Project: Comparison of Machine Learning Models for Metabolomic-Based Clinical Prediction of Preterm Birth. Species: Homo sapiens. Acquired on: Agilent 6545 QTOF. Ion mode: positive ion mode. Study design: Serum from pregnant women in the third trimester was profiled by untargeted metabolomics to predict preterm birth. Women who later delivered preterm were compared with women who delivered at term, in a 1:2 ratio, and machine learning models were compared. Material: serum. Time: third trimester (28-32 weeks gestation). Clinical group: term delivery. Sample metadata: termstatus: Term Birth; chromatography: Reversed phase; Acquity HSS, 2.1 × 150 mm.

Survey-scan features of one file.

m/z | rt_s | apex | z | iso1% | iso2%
369.127 | 656 | 9.2e2 | - | - | -
515.347 | 656 | 7.0e2 | 2 | 73 | -
57.069 | 657 | 1.3e3 | - | - | -
363.110 | 657 | 1.1e3 | - | - | -
324.216 | 658 | 5.3e3 | - | - | -
409.197 | 658 | 2.0e3 | 1 | 21 | -
179.570 | 658 | 8.7e2 | - | - | -
411.092 | 659 | 3.5e3 | 1 | 29 | 19
205.086 | 659 | 1.3e3 | - | - | -
200.083 | 659 | 9.3e2 | - | - | -
621.399 | 659 | 3.2e3 | - | - | -
618.921 | 659 | 1.5e3 | 2 | 63 | -
150.026 | 659 | 9.8e2 | - | - | -
325.219 | 659 | 9.5e2 | - | - | -
635.431 | 659 | 8.3e2 | - | - | -
317.114 | 659 | 7.5e2 | - | - | -
315.228 | 660 | 8.6e2 | - | - | -
621.900 | 661 | 1.9e3 | 2 | 42 | -
591.405 | 661 | 1.3e3 | 1 | 30 | -
795.542 | 662 | 1.5e3 | 1 | 40 | -
379.187 | 662 | 5.7e3 | 1 | 20 | -
493.334 | 662 | 7.3e2 | - | - | -
409.265 | 663 | 2.3e3 | 2 | 41 | -
547.379 | 663 | 2.1e3 | 1 | 29 | -
353.207 | 663 | 2.9e3 | 1 | 20 | -
485.303 | 663 | 7.6e2 | - | - | -
504.326 | 664 | 5.2e3 | 1 | 18 | -
354.262 | 664 | 1.1e3 | - | - | -
501.848 | 664 | 2.1e3 | 2 | 61 | -
503.353 | 665 | 3.1e3 | - | - | -
504.827 | 665 | 2.6e3 | 2 | 36 | -
605.421 | 665 | 9.3e2 | - | - | -
498.398 | 665 | 8.5e2 | - | - | -
331.223 | 666 | 2.5e3 | 1 | 23 | -
459.327 | 666 | 4.7e3 | 1 | 22 | -
454.372 | 666 | 7.4e2 | - | - | -
596.908 | 666 | 1.5e3 | 1 | 26 | -
599.386 | 667 | 3.2e3 | 2 | 67 | -
597.409 | 667 | 9.0e2 | 2 | 43 | -
182.961 | 667 | 8.3e2 | - | - | -
186.583 | 668 | 1.1e3 | - | - | -
284.227 | 669 | 1.2e3 | - | - | -
694.446 | 670 | 9.1e2 | 2 | 79 | -
482.814 | 671 | 2.0e3 | - | - | -
480.336 | 671 | 9.0e2 | - | - | -
482.313 | 672 | 5.1e3 | - | - | -
577.372 | 672 | 3.5e3 | 2 | 60 | -
479.835 | 673 | 1.6e3 | - | - | -
574.894 | 673 | 1.5e3 | 2 | 68 | -
361.176 | 673 | 1.4e3 | 1 | 26 | -
751.515 | 673 | 1.4e3 | 1 | 38 | -
297.239 | 673 | 1.3e3 | - | - | -
545.306 | 673 | 9.6e2 | 1 | 36 | -
581.364 | 674 | 7.7e2 | - | - | -
483.316 | 674 | 8.1e2 | - | - | -
201.975 | 674 | 1.3e3 | - | - | -
309.181 | 675 | 8.2e2 | - | - | -
578.375 | 675 | 8.0e2 | - | - | -
223.988 | 676 | 8.3e2 | - | - | -
345.238 | 676 | 8.5e2 | - | - | -
672.433 | 676 | 1.2e3 | 2 | 71 | -
509.307 | 677 | 1.0e3 | 1 | 33 | -
373.233 | 677 | 1.5e3 | 1 | 28 | -
349.176 | 677 | 1.4e3 | - | - | -
391.186 | 677 | 8.9e2 | - | - | -
301.213 | 678 | 8.1e2 | - | - | -
439.188 | 679 | 1.2e3 | 1 | 30 | 41
365.228 | 680 | 8.3e2 | - | - | -
331.222 | 681 | 8.2e2 | - | - | -
460.801 | 681 | 1.4e3 | 2 | 35 | -
457.821 | 681 | 1.1e3 | - | - | -
650.921 | 681 | 9.5e2 | - | - | -
375.249 | 681 | 8.3e2 | - | - | -
555.360 | 682 | 3.1e3 | 2 | 67 | -
361.176 | 682 | 1.5e3 | 1 | 19 | -
321.238 | 682 | 8.9e2 | - | - | -
460.299 | 683 | 2.6e3 | - | - | -
650.420 | 683 | 1.4e3 | - | - | -
505.348 | 683 | 7.0e2 | - | - | -
556.363 | 683 | 7.5e2 | - | - | -
552.881 | 683 | 1.6e3 | 2 | 54 | -
693.474 | 684 | 7.2e2 | - | - | -
707.489 | 685 | 8.2e2 | - | - | -
524.369 | 685 | 7.5e2 | - | - | -
647.941 | 685 | 7.1e2 | 2 | 75 | -
649.447 | 687 | 1.1e3 | - | - | -
533.848 | 687 | 1.6e3 | - | - | -
605.421 | 688 | 1.7e3 | - | - | -
479.260 | 688 | 1.4e3 | 1 | 22 | -
336.288 | 688 | 7.5e2 | - | - | -
327.228 | 688 | 5.5e3 | 1 | 17 | -
350.304 | 688 | 8.7e2 | - | - | -
531.369 | 689 | 8.1e2 | - | - | -
600.466 | 689 | 7.4e2 | - | - | -
533.346 | 690 | 2.7e3 | - | - | -
628.406 | 690 | 1.4e3 | - | - | -
561.396 | 690 | 1.7e3 | 1 | 32 | -
353.172 | 691 | 8.0e2 | - | - | -
556.439 | 691 | 1.0e3 | - | - | -
303.230 | 691 | 8.7e2 | - | - | -
348.288 | 691 | 7.2e2 | - | - | -
438.286 | 692 | 1.5e3 | 2 | 43 | -
530.869 | 692 | 1.3e3 | - | - | -
628.908 | 692 | 9.7e2 | 2 | 51 | -
325.213 | 692 | 2.1e3 | - | - | -
512.413 | 692 | 7.9e2 | - | - | -
517.369 | 692 | 1.9e3 | - | - | -
743.395 | 692 | 8.6e2 | 1 | 35 | -
233.189 | 693 | 9.6e2 | - | - | -
625.928 | 693 | 7.8e2 | - | - | -
473.343 | 693 | 1.6e3 | - | - | -
606.393 | 695 | 1.7e3 | - | - | -
385.291 | 696 | 8.6e2 | - | - | -
512.502 | 696 | 2.3e3 | 1 | 30 | -
429.317 | 696 | 1.4e3 | 1 | 29 | -
341.265 | 696 | 7.5e2 | - | - | -
325.200 | 697 | 1.1e3 | - | - | -
508.856 | 697 | 1.2e3 | 2 | 52 | -
606.895 | 698 | 1.0e3 | - | - | -
511.333 | 698 | 2.3e3 | 2 | 49 | -
315.228 | 699 | 2.1e3 | 1 | 23 | -
603.915 | 699 | 8.9e2 | - | - | -
331.223 | 699 | 1.2e3 | - | - | -
448.288 | 700 | 9.0e2 | - | - | -
228.232 | 701 | 8.4e2 | - | - | -
105.953 | 702 | 1.7e3 | - | - | -
311.218 | 702 | 1.1e3 | - | - | -
103.955 | 703 | 3.9e3 | - | - | -
584.882 | 704 | 9.0e2 | - | - | -
493.275 | 704 | 1.3e3 | 1 | 24 | -
487.341 | 705 | 7.6e2 | - | - | -
429.317 | 706 | 9.1e2 | - | - | -
581.903 | 706 | 7.6e2 | - | - | -
297.239 | 706 | 2.9e3 | 1 | 19 | -
341.265 | 706 | 1.7e3 | 1 | 24 | -
332.278 | 706 | 1.5e3 | - | - | -
385.291 | 706 | 1.4e3 | - | - | -
584.380 | 707 | 1.3e3 | 1 | 29 | -
111.116 | 707 | 2.1e3 | - | - | -
486.842 | 707 | 7.2e2 | - | - | -
199.169 | 708 | 3.5e3 | 1 | 11 | -
481.348 | 708 | 8.4e2 | - | - | -
489.320 | 709 | 1.3e3 | 2 | 62 | -
313.233 | 710 | 2.1e3 | 1 | 19 | -
336.309 | 710 | 9.5e2 | - | - | -
465.353 | 710 | 9.2e2 | - | - | -
562.367 | 714 | 1.4e3 | 2 | 54 | -
559.889 | 715 | 7.2e2 | 2 | 66 | -
467.307 | 716 | 7.3e2 | - | - | -
335.150 | 716 | 1.5e3 | - | - | -
466.533 | 717 | 1.9e3 | - | - | -
496.361 | 717 | 1.0e3 | - | - | -
473.286 | 717 | 2.6e3 | 1 | 23 | -
663.463 | 719 | 7.4e2 | - | - | -
124.087 | 720 | 1.9e3 | - | - | -
311.254 | 720 | 2.8e3 | 1 | 18 | -
355.280 | 720 | 1.8e3 | 1 | 23 | -
540.533 | 721 | 3.3e3 | 1 | 31 | -
619.437 | 722 | 9.9e2 | 1 | 36 | -
111.020 | 722 | 6.9e2 | - | - | -
489.353 | 722 | 3.1e3 | 1 | 23 | -
140.067 | 722 | 1.2e3 | - | - | -
509.379 | 723 | 1.9e3 | 1 | 27 | -
531.364 | 723 | 1.3e3 | - | - | -
511.334 | 723 | 7.9e2 | - | - | -
463.338 | 723 | 7.3e2 | - | - | -
459.268 | 723 | 4.1e3 | - | - | -
460.362 | 723 | 3.3e3 | 1 | 24 | -
487.338 | 723 | 9.1e2 | 1 | 35 | -
226.950 | 723 | 1.6e3 | - | - | -
533.379 | 723 | 1.3e3 | - | - | -
326.161 | 723 | 9.1e2 | - | - | -
90.976 | 723 | 8.8e2 | - | - | -
575.411 | 724 | 1.6e3 | 1 | 31 | -
491.369 | 724 | 7.1e2 | - | - | -
329.244 | 724 | 1.6e3 | 1 | 25 | -
507.363 | 724 | 8.5e2 | 1 | 31 | -
537.339 | 724 | 7.4e2 | - | - | -
461.322 | 724 | 1.0e3 | - | - | -
508.187 | 725 | 1.7e3 | 1 | 43 | 24
507.291 | 725 | 1.3e3 | - | - | -
463.128 | 725 | 7.9e2 | - | - | -
475.338 | 725 | 1.1e3 | - | - | -
526.429 | 725 | 8.6e2 | - | - | -
531.382 | 726 | 1.5e3 | - | - | -
570.455 | 726 | 7.6e2 | - | - | -
530.367 | 727 | 7.1e2 | - | - | -
487.358 | 727 | 1.3e3 | 1 | 36 | -
443.332 | 729 | 1.5e3 | 1 | 34 | -
399.306 | 729 | 9.7e2 | - | - | -
118.122 | 732 | 1.3e3 | - | - | -
329.246 | 733 | 2.9e3 | 1 | 24 | -
373.210 | 733 | 2.5e3 | 1 | 26 | -
495.568 | 733 | 2.0e3 | 1 | 23 | -
333.275 | 733 | 9.7e2 | - | - | -
441.199 | 733 | 7.4e2 | - | - | -
460.267 | 734 | 1.5e3 | 1 | 29 | -
563.354 | 735 | 7.5e2 | - | - | -
509.379 | 735 | 7.9e2 | - | - | -
352.177 | 736 | 4.0e3 | 1 | 16 | 37
311.150 | 736 | 1.5e3 | - | - | -
115.963 | 738 | 9.9e2 | - | - | -
520.580 | 738 | 9.5e2 | - | - | -
357.238 | 739 | 1.3e3 | 1 | 27 | -
491.363 | 739 | 1.0e3 | - | - | -
490.351 | 740 | 3.2e3 | - | - | -
123.091 | 740 | 2.1e3 | - | - | -
114.956 | 740 | 9.3e2 | - | - | -
126.967 | 740 | 1.0e3 | - | - | -
467.275 | 741 | 8.3e2 | - | - | -
809.500 | 741 | 7.6e2 | 1 | 48 | -
508.579 | 741 | 7.3e2 | 1 | 51 | -
305.247 | 742 | 3.6e3 | 1 | 19 | -
349.210 | 742 | 1.8e3 | 1 | 23 | -
429.153 | 742 | 1.4e3 | 1 | 23 | 38
365.160 | 742 | 9.1e2 | - | - | -
487.337 | 742 | 8.7e2 | - | - | -
417.197 | 742 | 7.1e2 | - | - | -
140.067 | 743 | 1.4e3 | - | - | -
535.395 | 744 | 1.8e3 | - | - | -
576.330 | 745 | 7.1e2 | 1 | 43 | -
381.203 | 746 | 8.6e2 | - | - | -
99.968 | 746 | 2.2e3 | - | - | -
140.995 | 746 | 1.6e3 | - | - | -
139.987 | 746 | 1.4e3 | - | - | -
357.238 | 746 | 3.8e3 | 1 | 22 | -
380.314 | 746 | 1.2e3 | 1 | 31 | -
682.361 | 747 | 4.3e3 | 1 | 34 | -
85.941 | 747 | 9.4e2 | - | - | -
143.959 | 747 | 4.6e3 | - | - | -
100.956 | 747 | 1.6e3 | - | - | -
101.964 | 747 | 9.4e2 | - | - | -
98.961 | 747 | 4.8e3 | - | - | -
145.954 | 747 | 1.8e3 | - | - | -
142.991 | 747 | 7.0e2 | - | - | -
568.564 | 748 | 8.1e2 | - | - | -
659.286 | 748 | 3.0e3 | 1 | 26 | -
548.393 | 748 | 2.5e3 | 1 | 32 | -
525.317 | 749 | 5.6e3 | 1 | 25 | 6
463.338 | 749 | 5.8e3 | 1 | 23 | -
405.153 | 749 | 1.4e3 | - | - | -
507.364 | 749 | 1.1e3 | 1 | 32 | -
343.221 | 749 | 1.0e3 | - | - | -
341.159 | 749 | 9.7e2 | - | - | -
727.272 | 749 | 7.8e2 | - | - | -
485.320 | 750 | 2.3e3 | 1 | 27 | -
559.394 | 750 | 2.2e3 | 1 | 29 | -
513.352 | 750 | 2.1e3 | 1 | 26 | -
437.192 | 750 | 1.6e3 | 1 | 29 | -
90.976 | 750 | 1.4e3 | - | - | -
281.247 | 750 | 1.2e3 | - | - | -
633.468 | 750 | 8.4e2 | 1 | 38 | -
529.346 | 750 | 7.4e2 | - | - | -
557.378 | 750 | 4.7e3 | 1 | 25 | -
489.353 | 750 | 3.3e3 | 1 | 25 | -
140.067 | 750 | 2.1e3 | - | - | -
511.335 | 750 | 1.4e3 | 1 | 32 | -
515.368 | 750 | 1.1e3 | 1 | 37 | -
579.359 | 750 | 9.3e2 | - | - | -
461.322 | 750 | 9.2e2 | 1 | 31 | -
475.338 | 750 | 8.1e2 | - | - | -
507.302 | 750 | 7.0e2 | - | - | -
561.410 | 750 | 1.9e3 | - | - | -
533.378 | 750 | 7.9e2 | - | - | -
509.319 | 751 | 1.1e3 | - | - | -
553.343 | 751 | 8.1e2 | - | - | -
531.362 | 751 | 2.7e3 | 1 | 26 | -
635.484 | 751 | 1.4e3 | 1 | 39 | -
523.599 | 752 | 4.9e3 | 1 | 16 | -
487.338 | 752 | 3.1e3 | 1 | 27 | -
640.344 | 752 | 1.4e3 | 1 | 40 | -
532.456 | 752 | 8.1e2 | - | - | -
303.153 | 753 | 9.4e2 | - | - | -
486.414 | 753 | 7.0e2 | - | - | -
381.202 | 753 | 1.3e3 | - | - | -
510.412 | 754 | 7.9e2 | - | - | -
477.354 | 755 | 1.7e3 | 1 | 30 | -
186.980 | 756 | 2.5e3 | - | - | -
143.959 | 757 | 3.8e3 | - | - | -
100.956 | 757 | 1.2e3 | - | - | -
548.611 | 757 | 7.4e2 | - | - | -
145.954 | 757 | 1.7e3 | - | - | -
140.995 | 757 | 1.2e3 | - | - | -
535.396 | 758 | 2.0e3 | - | - | -
243.883 | 759 | 1.2e3 | - | - | -
447.270 | 759 | 8.8e2 | - | - | -
284.910 | 759 | 7.1e2 | - | - | -
460.267 | 763 | 1.5e3 | - | - | -
533.379 | 763 | 7.2e2 | - | - | -
502.351 | 764 | 1.4e3 | 1 | 33 | -
487.337 | 764 | 1.5e3 | 1 | 29 | -
363.181 | 765 | 4.1e3 | 1 | 19 | 28
574.408 | 766 | 1.1e3 | 1 | 38 | -
409.327 | 766 | 7.7e2 | - | - | -
491.308 | 766 | 7.9e2 | - | - | -
502.387 | 771 | 2.6e3 | 1 | 26 | -
469.387 | 774 | 5.7e3 | 1 | 26 | -
514.445 | 774 | 5.6e3 | 1 | 27 | -
522.421 | 775 | 7.6e2 | - | - | -
521.418 | 776 | 2.2e3 | - | - | -
582.206 | 777 | 2.9e3 | 1 | 45 | 28
584.486 | 777 | 2.6e3 | 1 | 31 | -
559.130 | 778 | 1.8e3 | 1 | 53 | 37
554.174 | 778 | 8.0e2 | 1 | 55 | -
605.375 | 778 | 1.8e3 | 1 | 37 | -
535.333 | 778 | 1.6e3 | 1 | 28 | -
539.427 | 778 | 7.7e2 | - | - | -
559.393 | 779 | 3.3e3 | 1 | 25 | -
542.384 | 779 | 2.2e3 | - | - | -
541.384 | 779 | 1.8e3 | - | - | -
613.441 | 779 | 7.2e2 | - | - | -
537.411 | 779 | 5.9e3 | 1 | 23 | -
519.306 | 779 | 2.6e3 | 1 | 25 | -
543.397 | 779 | 1.2e3 | 1 | 31 | -
633.468 | 779 | 9.1e2 | - | - | -
581.376 | 779 | 7.0e2 | - | - | -
489.354 | 779 | 4.4e3 | 1 | 24 | -
511.335 | 779 | 2.0e3 | - | - | -
535.395 | 779 | 8.4e2 | - | - | -
586.502 | 780 | 3.4e3 | 1 | 28 | -
493.324 | 780 | 1.4e3 | 1 | 31 | -
107.967 | 780 | 1.1e3 | - | - | -
515.368 | 780 | 4.1e3 | 1 | 30 | -
437.191 | 780 | 1.5e3 | - | - | -
675.377 | 780 | 1.1e3 | 1 | 38 | -
90.976 | 780 | 2.3e3 | - | - | -
537.350 | 780 | 1.6e3 | - | - | -
281.246 | 780 | 8.0e2 | - | - | -
226.951 | 781 | 4.6e3 | - | - | -
539.367 | 781 | 1.1e3 | - | - | -
158.963 | 781 | 2.5e3 | - | - | -
140.067 | 781 | 1.9e3 | - | - | -
517.383 | 781 | 1.0e3 | 1 | 32 | -
591.385 | 782 | 2.0e3 | 1 | 25 | -
294.937 | 782 | 8.0e2 | - | - | -
395.219 | 783 | 4.0e3 | 1 | 18 | 36
461.285 | 783 | 1.2e3 | 1 | 30 | -
406.327 | 784 | 3.2e3 | 1 | 24 | -
469.387 | 786 | 9.7e2 | 1 | 34 | -
514.445 | 786 | 3.0e3 | 1 | 27 | -
243.941 | 788 | 1.4e3 | - | - | -
617.473 | 788 | 2.0e3 | 1 | 31 | 18
489.353 | 788 | 1.4e3 | 1 | 32 | -
639.454 | 788 | 9.6e2 | - | - | -
557.377 | 788 | 1.6e3 | - | - | -
535.332 | 788 | 1.4e3 | 1 | 28 | -
535.395 | 789 | 3.9e3 | 1 | 26 | -
615.457 | 789 | 2.0e3 | 1 | 35 | -
140.067 | 789 | 1.6e3 | - | - | -
493.325 | 789 | 7.2e2 | - | - | -
607.390 | 789 | 3.8e3 | 1 | 27 | -
589.442 | 789 | 2.2e3 | 1 | 31 | 12
611.424 | 789 | 8.4e2 | - | - | -
463.373 | 789 | 1.2e3 | 1 | 36 | -
558.471 | 789 | 1.1e3 | 1 | 34 | -
380.208 | 790 | 4.4e3 | 1 | 22 | 35
339.181 | 791 | 1.5e3 | - | - | -
517.384 | 793 | 1.2e3 | 1 | 36 | -
578.402 | 793 | 7.7e2 | - | - | -
409.234 | 810 | 1.0e3 | - | - | -
515.369 | 814 | 1.0e3 | 1 | 33 | -
483.306 | 822 | 1.2e3 | 1 | 30 | -
365.134 | 834 | 1.4e3 | - | - | -
103.955 | 836 | 3.9e3 | - | - | -
245.879 | 837 | 9.3e2 | - | - | -
284.910 | 840 | 1.4e3 | - | - | -
633.148 | 841 | 9.9e2 | 1 | 55 | 38
460.267 | 846 | 1.4e3 | - | - | -
542.476 | 847 | 4.9e3 | 1 | 27 | 6
640.549 | 847 | 2.7e3 | 1 | 35 | -
341.197 | 847 | 8.8e2 | - | - | -
639.455 | 847 | 8.7e2 | 1 | 38 | -
382.223 | 848 | 9.5e2 | - | - | -
541.382 | 848 | 9.1e2 | - | - | -
418.327 | 854 | 8.1e2 | - | - | -
441.403 | 855 | 9.3e2 | - | - | -
396.346 | 855 | 7.6e2 | - | - | -
105.953 | 859 | 1.6e3 | - | - | -
494.564 | 863 | 7.8e2 | - | - | -
413.264 | 866 | 9.3e2 | - | - | -
393.296 | 871 | 1.1e3 | - | - | -
607.250 | 876 | 7.5e2 | 1 | 40 | -
299.138 | 877 | 2.3e3 | 1 | 24 | -
641.188 | 877 | 1.3e3 | - | - | -
284.114 | 877 | 8.9e2 | - | - | -
584.261 | 878 | 3.6e3 | - | - | -
244.884 | 881 | 7.8e2 | - | - | -
286.905 | 883 | 1.5e3 | - | - | -
114.956 | 883 | 5.5e3 | - | - | -
202.978 | 884 | 7.8e2 | - | - | -
284.910 | 884 | 3.4e3 | - | - | -
142.991 | 884 | 2.7e3 | - | - | -
57.934 | 884 | 1.3e3 | - | - | -
97.953 | 884 | 7.0e2 | - | - | -
111.020 | 884 | 1.2e3 | - | - | -
115.964 | 885 | 4.0e3 | - | - | -
126.967 | 885 | 3.6e3 | - | - | -
141.983 | 885 | 2.3e3 | - | - | -
116.952 | 885 | 2.2e3 | - | - | -
188.978 | 885 | 1.5e3 | - | - | -
